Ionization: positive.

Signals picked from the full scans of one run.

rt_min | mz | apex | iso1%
15.80 | 634.575 | 6.9e1 | 58
15.80 | 506.431 | 2.6e1 | -
15.80 | 142.994 | 2.5e1 | -
15.80 | 544.445 | 2.4e1 | -
15.80 | 284.900 | 2.1e1 | -
15.80 | 531.380 | 1.9e1 | -
15.81 | 593.542 | 4.4e1 | -
15.81 | 716.643 | 3.5e1 | -
15.81 | 691.639 | 2.3e1 | -
15.81 | 521.460 | 2.0e1 | -
15.81 | 470.431 | 1.7e1 | -
15.82 | 608.558 | 7.7e1 | -
15.82 | 648.583 | 6.3e1 | -
15.82 | 520.444 | 3.5e1 | -
15.82 | 659.583 | 2.8e1 | -
15.82 | 521.441 | 1.9e1 | -
15.82 | 497.461 | 1.5e1 | -
15.83 | 550.494 | 7.5e1 | -
15.83 | 562.487 | 6.6e1 | -
15.83 | 588.500 | 5.9e1 | -
15.83 | 623.579 | 3.9e1 | -
15.83 | 670.571 | 2.9e1 | -
15.83 | 675.598 | 2.9e1 | -
15.84 | 650.610 | 6.1e1 | -
15.84 | 624.591 | 5.8e1 | -
15.84 | 243.875 | 3.8e1 | -
15.84 | 583.554 | 3.4e1 | -
15.84 | 702.639 | 2.9e1 | -
15.84 | 571.445 | 2.2e1 | -
15.84 | 480.357 | 2.0e1 | -
15.84 | 728.624 | 1.9e1 | -
15.84 | 114.019 | 1.7e1 | -
15.85 | 664.618 | 5.4e1 | -
15.85 | 574.492 | 5.1e1 | -
15.85 | 658.583 | 4.9e1 | -
15.85 | 510.474 | 4.3e1 | -
15.85 | 674.593 | 3.7e1 | -
15.85 | 525.482 | 2.7e1 | -
15.85 | 542.522 | 2.6e1 | -
15.85 | 687.618 | 2.1e1 | -
15.85 | 103.965 | 2.0e1 | -
15.86 | 596.564 | 6.4e1 | -
15.86 | 548.477 | 5.8e1 | -
15.86 | 617.533 | 4.3e1 | -
15.86 | 541.517 | 2.9e1 | -
15.86 | 730.667 | 2.2e1 | -
15.86 | 482.443 | 2.1e1 | -
15.86 | 711.405 | 7.5e1 | 40
15.86 | 553.504 | 3.6e1 | -
15.86 | 573.465 | 2.8e1 | -
15.86 | 442.292 | 2.8e1 | -
15.87 | 595.547 | 5.4e1 | -
15.87 | 635.584 | 4.5e1 | -
15.87 | 146.981 | 3.5e1 | -
15.87 | 641.514 | 2.1e1 | -
15.87 | 470.440 | 1.8e1 | -
15.87 | 585.571 | 1.7e1 | -
15.87 | 504.425 | 1.5e1 | -
15.87 | 383.247 | 1.5e1 | -
15.88 | 632.558 | 6.7e1 | -
15.88 | 485.317 | 6.4e1 | -
15.88 | 607.549 | 5.2e1 | -
15.88 | 676.607 | 4.7e1 | -
15.88 | 637.587 | 4.6e1 | -
15.88 | 569.535 | 3.7e1 | -
15.88 | 145.957 | 3.0e1 | -
15.88 | 215.115 | 1.6e1 | -
15.88 | 455.237 | 1.5e1 | -
15.89 | 554.524 | 7.4e1 | 44
15.89 | 663.589 | 3.7e1 | -
15.89 | 600.506 | 3.5e1 | -
15.89 | 599.397 | 2.0e1 | -
15.90 | 380.191 | 5.4e1 | -
15.90 | 522.465 | 4.5e1 | -
15.90 | 115.970 | 2.0e1 | -
15.91 | 576.505 | 7.4e1 | -
15.91 | 567.522 | 5.1e1 | -
15.91 | 560.474 | 4.4e1 | -
15.91 | 603.512 | 3.9e1 | -
15.91 | 413.245 | 3.4e1 | -
15.91 | 484.457 | 2.6e1 | -
15.91 | 737.409 | 2.3e1 | -
15.91 | 102.133 | 2.0e1 | -
15.91 | 619.387 | 1.5e1 | -
15.91 | 602.519 | 6.8e1 | -
15.91 | 614.511 | 5.2e1 | -
15.91 | 645.551 | 3.2e1 | -
15.91 | 656.559 | 3.1e1 | -
15.91 | 142.989 | 1.8e1 | -
15.91 | 472.462 | 1.4e1 | -
15.92 | 588.514 | 5.6e1 | -
15.92 | 690.617 | 5.0e1 | -
15.92 | 553.509 | 4.3e1 | -
15.92 | 556.537 | 3.6e1 | 54
15.92 | 537.479 | 3.5e1 | -
15.93 | 813.443 | 7.1e1 | 56
15.93 | 660.592 | 5.7e1 | -
15.93 | 510.465 | 5.1e1 | -
15.93 | 563.495 | 4.1e1 | -
15.93 | 625.602 | 3.5e1 | -
15.93 | 494.426 | 3.1e1 | -
15.93 | 682.584 | 2.2e1 | -
15.93 | 102.094 | 1.7e1 | -
15.93 | 354.351 | 1.5e1 | -
15.93 | 559.336 | 1.2e1 | -
15.94 | 632.562 | 7.2e1 | -
15.94 | 610.578 | 5.9e1 | -
15.94 | 551.494 | 4.3e1 | -
15.94 | 645.566 | 4.1e1 | -
15.94 | 649.592 | 3.4e1 | -
15.94 | 927.132 | 2.1e1 | -
15.94 | 521.451 | 1.9e1 | -
15.94 | 556.426 | 1.3e1 | -
15.95 | 618.551 | 7.2e1 | -
15.95 | 616.528 | 5.9e1 | -
15.95 | 610.568 | 5.7e1 | -
15.95 | 623.561 | 4.3e1 | -
15.95 | 686.598 | 3.5e1 | -
15.95 | 572.475 | 2.6e1 | -
15.95 | 509.460 | 2.2e1 | -
15.95 | 611.425 | 1.4e1 | -
15.96 | 614.520 | 5.1e1 | -
15.96 | 684.580 | 2.8e1 | -
15.96 | 673.584 | 2.2e1 | -
15.96 | 136.024 | 1.8e1 | -
15.96 | 511.462 | 1.7e1 | -
15.96 | 715.634 | 1.3e1 | -
15.96 | 507.445 | 1.3e1 | -
15.97 | 650.601 | 6.3e1 | -
15.97 | 534.458 | 5.2e1 | -
15.97 | 526.500 | 4.7e1 | -
15.97 | 579.517 | 4.4e1 | -
15.97 | 512.485 | 4.3e1 | -
15.97 | 575.493 | 3.2e1 | -
15.97 | 520.444 | 3.0e1 | -
15.97 | 615.515 | 2.9e1 | -
15.97 | 145.952 | 1.9e1 | -
15.97 | 550.498 | 7.2e1 | -
15.97 | 616.536 | 5.2e1 | -
15.97 | 688.609 | 4.5e1 | -
15.97 | 647.574 | 4.1e1 | -
15.97 | 561.477 | 3.3e1 | -
15.97 | 570.545 | 3.0e1 | -
15.97 | 523.462 | 2.7e1 | -
15.97 | 273.153 | 2.5e1 | -
15.97 | 693.641 | 2.4e1 | -
15.97 | 112.520 | 2.3e1 | -
15.97 | 158.963 | 1.9e1 | -
15.98 | 652.603 | 5.2e1 | -
15.98 | 619.549 | 5.1e1 | -
15.98 | 617.372 | 4.5e1 | -
15.98 | 140.996 | 3.8e1 | -
15.98 | 525.478 | 3.4e1 | -
15.98 | 661.585 | 3.3e1 | -
15.98 | 696.588 | 2.6e1 | -
15.98 | 518.444 | 2.3e1 | -
15.98 | 695.600 | 1.7e1 | -
15.98 | 129.988 | 1.5e1 | -
15.98 | 618.365 | 1.3e1 | -
15.99 | 600.367 | 7.2e1 | -
15.99 | 562.500 | 6.0e1 | -
15.99 | 182.959 | 3.6e1 | -
15.99 | 494.434 | 2.7e1 | -
15.99 | 598.573 | 2.6e1 | -
15.99 | 720.624 | 2.1e1 | -
16.00 | 599.360 | 8.0e1 | -
16.00 | 540.513 | 6.9e1 | -
16.00 | 397.272 | 5.2e1 | -
16.00 | 633.560 | 4.6e1 | -
16.00 | 530.402 | 2.1e1 | -
16.00 | 671.567 | 2.0e1 | -
16.01 | 636.585 | 6.4e1 | -
16.01 | 672.583 | 4.9e1 | -
16.01 | 609.565 | 4.6e1 | -
16.01 | 532.443 | 3.2e1 | -
16.01 | 584.557 | 2.8e1 | -
16.01 | 338.330 | 2.5e1 | -
16.01 | 730.637 | 2.3e1 | -
16.01 | 229.136 | 2.2e1 | -
16.01 | 715.119 | 1.6e1 | -
16.01 | 486.463 | 1.5e1 | -
16.01 | 545.457 | 1.3e1 | -
16.02 | 250.163 | 7.7e1 | -
16.02 | 228.189 | 3.9e1 | -
16.02 | 508.450 | 3.9e1 | -
16.02 | 698.596 | 3.0e1 | -
16.02 | 597.566 | 2.5e1 | -
16.02 | 573.468 | 1.8e1 | -
16.02 | 588.507 | 5.8e1 | -
16.02 | 311.062 | 5.0e1 | -
16.02 | 595.555 | 4.8e1 | -
16.02 | 310.719 | 3.4e1 | -
16.02 | 629.524 | 2.8e1 | -
16.02 | 251.180 | 2.4e1 | -
16.03 | 332.276 | 7.1e1 | -
16.03 | 610.587 | 4.7e1 | -
16.03 | 243.873 | 2.6e1 | -
16.04 | 648.590 | 7.0e1 | -
16.04 | 630.548 | 6.1e1 | -
16.04 | 593.543 | 5.1e1 | -
